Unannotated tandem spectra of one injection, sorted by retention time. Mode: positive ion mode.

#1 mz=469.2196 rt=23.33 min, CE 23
469.220 / 1.00,
202.066 / 0.55,
96.054 / 0.27,
287.208 / 0.27,
272.792 / 0.27,
352.219 / 0.26,
412.327 / 0.26,
364.337 / 0.26,
101.889 / 0.25,
343.946 / 0.25

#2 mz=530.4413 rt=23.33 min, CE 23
236.074 / 1.00,
210.165 / 0.99,
156.037 / 0.84,
346.148 / 0.78,
495.426 / 0.74,
61.076 / 0.67

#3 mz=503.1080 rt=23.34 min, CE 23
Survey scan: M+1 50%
299.062 / 1.00,
415.037 / 0.85,
167.057 / 0.43,
281.051 / 0.41,
492.676 / 0.39,
140.116 / 0.38,
498.559 / 0.35,
68.932 / 0.33,
105.077 / 0.32,
164.208 / 0.32

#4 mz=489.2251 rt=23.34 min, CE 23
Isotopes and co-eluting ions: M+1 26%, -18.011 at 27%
489.224 / 1.00,
371.352 / 0.09,
379.414 / 0.08,
253.293 / 0.08,
208.253 / 0.07,
340.197 / 0.07,
95.995 / 0.07,
74.055 / 0.06

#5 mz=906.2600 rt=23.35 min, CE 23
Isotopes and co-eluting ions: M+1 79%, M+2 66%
355.071 / 1.00,
429.090 / 0.83,
502.953 / 0.49,
121.074 / 0.43,
812.325 / 0.42,
428.347 / 0.36

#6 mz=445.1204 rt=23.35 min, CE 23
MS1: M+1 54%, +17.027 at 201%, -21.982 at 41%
359.031 / 1.00,
280.851 / 0.52,
376.398 / 0.51,
293.363 / 0.49

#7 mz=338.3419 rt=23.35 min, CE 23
338.341 / 1.00,
146.097 / 0.57,
317.302 / 0.53,
181.831 / 0.47

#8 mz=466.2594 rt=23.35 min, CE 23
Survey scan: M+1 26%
174.045 / 1.00,
71.075 / 1.00,
68.897 / 0.99,
188.929 / 0.98,
135.150 / 0.98,
456.822 / 0.95,
144.189 / 0.88

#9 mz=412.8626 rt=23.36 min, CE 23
282.906 / 1.00,
284.304 / 0.85,
75.979 / 0.71,
57.909 / 0.64,
60.957 / 0.63,
208.248 / 0.63,
73.054 / 0.59,
136.850 / 0.58,
386.195 / 0.57

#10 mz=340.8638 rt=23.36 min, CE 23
173.096 / 1.00,
101.039 / 0.77,
87.106 / 0.73

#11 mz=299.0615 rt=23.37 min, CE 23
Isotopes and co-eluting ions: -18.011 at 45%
299.063 / 1.00,
90.928 / 0.86,
223.837 / 0.81,
225.075 / 0.81,
107.936 / 0.79,
289.335 / 0.75,
249.743 / 0.72,
92.106 / 0.71,
76.097 / 0.70,
126.065 / 0.70

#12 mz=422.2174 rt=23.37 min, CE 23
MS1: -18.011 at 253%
354.089 / 1.00,
187.351 / 0.98,
205.274 / 0.94,
100.692 / 0.93,
98.267 / 0.88,
97.846 / 0.87,
78.265 / 0.83,
50.207 / 0.76

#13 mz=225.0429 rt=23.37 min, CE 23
225.043 / 1.00,
219.024 / 0.49,
119.039 / 0.47,
163.015 / 0.42

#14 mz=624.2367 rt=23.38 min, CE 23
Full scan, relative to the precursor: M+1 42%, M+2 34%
580.355 / 1.00,
159.149 / 0.96,
172.221 / 0.91,
89.939 / 0.86,
481.900 / 0.81,
80.072 / 0.72

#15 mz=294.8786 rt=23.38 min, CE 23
164.920 / 1.00,
225.043 / 0.45,
161.075 / 0.41,
278.920 / 0.38

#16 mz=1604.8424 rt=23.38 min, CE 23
1341.503 / 1.00,
224.820 / 0.71,
666.476 / 0.65,
236.323 / 0.65,
295.690 / 0.64,
440.128 / 0.63,
1502.971 / 0.63,
365.960 / 0.62,
537.703 / 0.60,
1409.306 / 0.60

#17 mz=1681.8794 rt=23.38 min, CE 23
157.543 / 1.00,
229.813 / 0.92,
1088.146 / 0.92,
342.685 / 0.87,
715.823 / 0.83,
327.519 / 0.81,
1176.324 / 0.76,
224.682 / 0.73,
183.367 / 0.71

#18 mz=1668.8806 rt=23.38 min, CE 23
1190.547 / 1.00,
151.465 / 0.98,
1155.620 / 0.95,
1135.864 / 0.94,
218.493 / 0.94,
234.511 / 0.86,
285.890 / 0.79,
175.534 / 0.79,
180.692 / 0.76,
1001.593 / 0.75

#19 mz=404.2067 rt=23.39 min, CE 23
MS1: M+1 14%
202.066 / 1.00,
143.039 / 0.73,
334.922 / 0.63,
76.075 / 0.61,
294.066 / 0.60

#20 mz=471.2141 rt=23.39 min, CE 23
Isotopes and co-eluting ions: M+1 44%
471.213 / 1.00,
426.477 / 0.33,
301.855 / 0.32,
187.039 / 0.29,
59.017 / 0.25,
294.163 / 0.25,
59.951 / 0.25,
215.045 / 0.25,
99.113 / 0.24

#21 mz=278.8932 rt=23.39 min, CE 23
90.005 / 1.00,
52.036 / 0.96,
50.069 / 0.94,
76.108 / 0.93

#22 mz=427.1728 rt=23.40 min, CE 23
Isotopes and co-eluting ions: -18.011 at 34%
427.172 / 1.00,
264.710 / 0.24,
64.016 / 0.18,
211.203 / 0.18,
171.970 / 0.18,
107.862 / 0.16

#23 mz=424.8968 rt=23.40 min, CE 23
202.066 / 1.00,
169.912 / 0.67,
90.034 / 0.64,
56.999 / 0.60,
343.250 / 0.58,
181.863 / 0.57

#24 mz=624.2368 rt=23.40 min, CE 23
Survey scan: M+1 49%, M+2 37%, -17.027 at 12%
95.973 / 1.00,
193.211 / 0.98,
497.713 / 0.96,
158.038 / 0.90,
131.108 / 0.89,
147.156 / 0.84,
277.841 / 0.83,
150.113 / 0.83,
166.976 / 0.80

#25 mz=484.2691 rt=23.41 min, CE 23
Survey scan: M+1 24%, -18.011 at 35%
422.812 / 1.00,
484.276 / 0.98,
82.914 / 0.92,
177.150 / 0.91,
68.946 / 0.90,
180.985 / 0.84

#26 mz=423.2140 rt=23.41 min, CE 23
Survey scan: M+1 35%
423.214 / 1.00,
311.823 / 0.09,
55.070 / 0.09,
328.845 / 0.09,
52.977 / 0.09,
102.978 / 0.08

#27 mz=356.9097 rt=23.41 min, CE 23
94.125 / 1.00,
101.057 / 0.96,
158.829 / 0.89,
294.017 / 0.85,
199.952 / 0.82

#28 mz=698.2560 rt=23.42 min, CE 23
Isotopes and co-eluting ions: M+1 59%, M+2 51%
295.103 / 1.00,
369.121 / 0.60,
546.412 / 0.48,
277.057 / 0.45,
283.750 / 0.43,
96.096 / 0.42,
80.948 / 0.40,
155.165 / 0.38

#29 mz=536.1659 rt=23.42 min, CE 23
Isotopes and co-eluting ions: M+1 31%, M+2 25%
299.061 / 1.00,
281.051 / 0.30,
415.039 / 0.22,
503.107 / 0.21,
158.950 / 0.19,
237.050 / 0.18,
345.924 / 0.17,
94.048 / 0.16,
100.126 / 0.15,
165.841 / 0.15

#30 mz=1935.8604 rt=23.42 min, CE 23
1857.637 / 1.00,
396.681 / 0.90,
1505.525 / 0.79,
230.252 / 0.77,
216.601 / 0.77,
180.631 / 0.74,
612.556 / 0.73

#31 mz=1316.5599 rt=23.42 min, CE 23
544.502 / 1.00,
690.100 / 0.87,
528.557 / 0.86,
1180.816 / 0.84,
586.997 / 0.82,
544.446 / 0.80,
151.185 / 0.79,
233.813 / 0.74

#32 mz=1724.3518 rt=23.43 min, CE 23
193.801 / 1.00,
671.385 / 0.97,
448.108 / 0.87,
215.945 / 0.87,
181.896 / 0.86,
209.589 / 0.84,
313.605 / 0.81

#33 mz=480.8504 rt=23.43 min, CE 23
378.253 / 1.00,
249.028 / 0.83,
292.935 / 0.82,
344.989 / 0.81,
303.106 / 0.75,
391.865 / 0.75,
79.879 / 0.72

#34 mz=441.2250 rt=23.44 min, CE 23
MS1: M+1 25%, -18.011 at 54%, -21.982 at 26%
441.225 / 1.00,
193.137 / 0.04,
241.294 / 0.04,
188.792 / 0.04,
395.462 / 0.04,
163.824 / 0.04,
342.975 / 0.04,
234.746 / 0.04,
313.348 / 0.03

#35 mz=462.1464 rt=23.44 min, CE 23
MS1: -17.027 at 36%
94.207 / 1.00,
436.603 / 0.92,
97.740 / 0.89,
150.250 / 0.89,
290.046 / 0.89,
69.965 / 0.89,
385.798 / 0.83,
128.225 / 0.77

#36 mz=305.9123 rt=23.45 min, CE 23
52.695 / 1.00,
75.635 / 0.97,
51.873 / 0.96,
243.719 / 0.95,
73.241 / 0.89,
79.396 / 0.89,
179.139 / 0.88,
120.321 / 0.88,
54.099 / 0.87,
240.094 / 0.84

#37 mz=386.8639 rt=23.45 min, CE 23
195.822 / 1.00,
75.007 / 0.89,
369.108 / 0.89,
115.913 / 0.86,
144.122 / 0.79,
190.019 / 0.77

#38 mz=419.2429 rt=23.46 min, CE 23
239.547 / 1.00,
85.101 / 0.96,
76.520 / 0.95,
71.358 / 0.92,
254.455 / 0.91,
69.201 / 0.90,
133.436 / 0.87,
77.131 / 0.83,
72.206 / 0.81

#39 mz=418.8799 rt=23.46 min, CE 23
282.905 / 1.00,
154.123 / 0.56,
159.094 / 0.51,
331.780 / 0.50

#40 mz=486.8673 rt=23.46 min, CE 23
103.601 / 1.00,
110.464 / 0.94,
69.517 / 0.87,
348.613 / 0.83,
72.074 / 0.83,
55.937 / 0.77,
167.631 / 0.74

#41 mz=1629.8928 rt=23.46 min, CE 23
202.089 / 1.00,
253.225 / 0.69,
797.587 / 0.57,
1414.002 / 0.55,
978.168 / 0.55,
769.682 / 0.54,
175.383 / 0.53,
1470.154 / 0.51,
246.485 / 0.49,
967.221 / 0.48

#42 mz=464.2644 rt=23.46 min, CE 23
383.659 / 1.00,
259.772 / 0.83,
174.077 / 0.83,
149.940 / 0.76

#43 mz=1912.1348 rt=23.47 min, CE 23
190.587 / 1.00,
689.804 / 0.91,
387.277 / 0.87,
1124.742 / 0.84,
1434.627 / 0.84,
931.095 / 0.82,
1278.606 / 0.77,
1792.769 / 0.75,
453.556 / 0.74,
150.144 / 0.70

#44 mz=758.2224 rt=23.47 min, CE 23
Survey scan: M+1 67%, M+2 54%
299.062 / 1.00,
503.107 / 0.58,
429.089 / 0.49,
355.070 / 0.44,
415.037 / 0.43,
359.028 / 0.33,
281.051 / 0.31,
239.095 / 0.21,
221.085 / 0.20,
341.019 / 0.13

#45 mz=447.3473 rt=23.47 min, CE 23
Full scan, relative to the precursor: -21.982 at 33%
202.066 / 1.00,
71.090 / 0.70,
286.836 / 0.62,
168.127 / 0.62,
76.030 / 0.57,
232.022 / 0.56

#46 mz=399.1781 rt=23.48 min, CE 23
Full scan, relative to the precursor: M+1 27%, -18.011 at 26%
399.178 / 1.00,
100.053 / 0.02,
323.037 / 0.02,
337.925 / 0.02,
337.665 / 0.02

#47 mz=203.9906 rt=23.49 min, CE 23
203.991 / 1.00,
66.060 / 0.19,
61.988 / 0.19,
84.022 / 0.19,
160.901 / 0.18,
55.065 / 0.18

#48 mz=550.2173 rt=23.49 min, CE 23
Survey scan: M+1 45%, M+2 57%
434.501 / 1.00,
388.134 / 0.95,
462.069 / 0.92,
72.083 / 0.86,
203.069 / 0.83,
182.804 / 0.77

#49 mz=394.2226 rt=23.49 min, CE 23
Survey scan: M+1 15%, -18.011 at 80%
253.857 / 1.00,
62.054 / 0.92,
231.269 / 0.90

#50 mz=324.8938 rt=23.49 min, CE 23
64.977 / 1.00,
61.712 / 0.91,
111.540 / 0.89,
60.741 / 0.83,
167.847 / 0.82,
89.150 / 0.81

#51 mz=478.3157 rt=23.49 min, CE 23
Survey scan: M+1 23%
372.255 / 1.00,
100.969 / 0.98,
60.919 / 0.90,
59.090 / 0.86

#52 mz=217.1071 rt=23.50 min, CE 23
217.108 / 1.00,
124.044 / 0.17

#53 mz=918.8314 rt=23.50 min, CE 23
799.944 / 1.00,
769.788 / 0.94,
323.778 / 0.90,
471.816 / 0.88,
899.260 / 0.85,
455.948 / 0.85,
242.272 / 0.79

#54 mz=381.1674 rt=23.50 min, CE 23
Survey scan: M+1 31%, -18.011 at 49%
381.167 / 1.00,
294.109 / 0.05,
174.212 / 0.05,
110.035 / 0.05,
114.975 / 0.05,
195.248 / 0.05

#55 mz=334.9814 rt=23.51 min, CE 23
205.023 / 1.00,
263.258 / 0.49,
235.031 / 0.49,
77.930 / 0.48,
233.085 / 0.47,
160.857 / 0.45,
60.034 / 0.45,
287.727 / 0.44,
283.216 / 0.41,
51.024 / 0.39

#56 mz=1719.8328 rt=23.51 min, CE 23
263.526 / 1.00,
190.842 / 0.94,
256.179 / 0.94,
1099.634 / 0.92,
638.863 / 0.92,
1518.882 / 0.91

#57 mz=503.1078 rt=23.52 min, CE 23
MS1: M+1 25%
299.062 / 1.00,
415.036 / 0.76,
281.052 / 0.28,
54.965 / 0.23,
138.146 / 0.21,
304.304 / 0.20,
120.135 / 0.19

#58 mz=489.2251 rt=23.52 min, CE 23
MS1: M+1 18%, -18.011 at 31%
489.225 / 1.00,
432.269 / 0.07,
148.129 / 0.06,
126.917 / 0.06,
362.992 / 0.06,
285.296 / 0.06,
121.042 / 0.06,
139.835 / 0.06,
310.862 / 0.06,
83.991 / 0.05

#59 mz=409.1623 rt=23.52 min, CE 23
409.162 / 1.00,
311.317 / 0.22,
73.903 / 0.19,
150.847 / 0.17

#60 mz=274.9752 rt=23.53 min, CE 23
232.928 / 1.00,
260.048 / 0.72,
207.110 / 0.62,
252.168 / 0.59

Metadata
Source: Homo sapiens
MS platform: Thermo Orbitrap Exploris 240
This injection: treatment: mock infection; time: 48 hours post infection; material: cultured fibroblast cells; strain: HFF-hTERT fibroblasts; infection status: Uninfected
Data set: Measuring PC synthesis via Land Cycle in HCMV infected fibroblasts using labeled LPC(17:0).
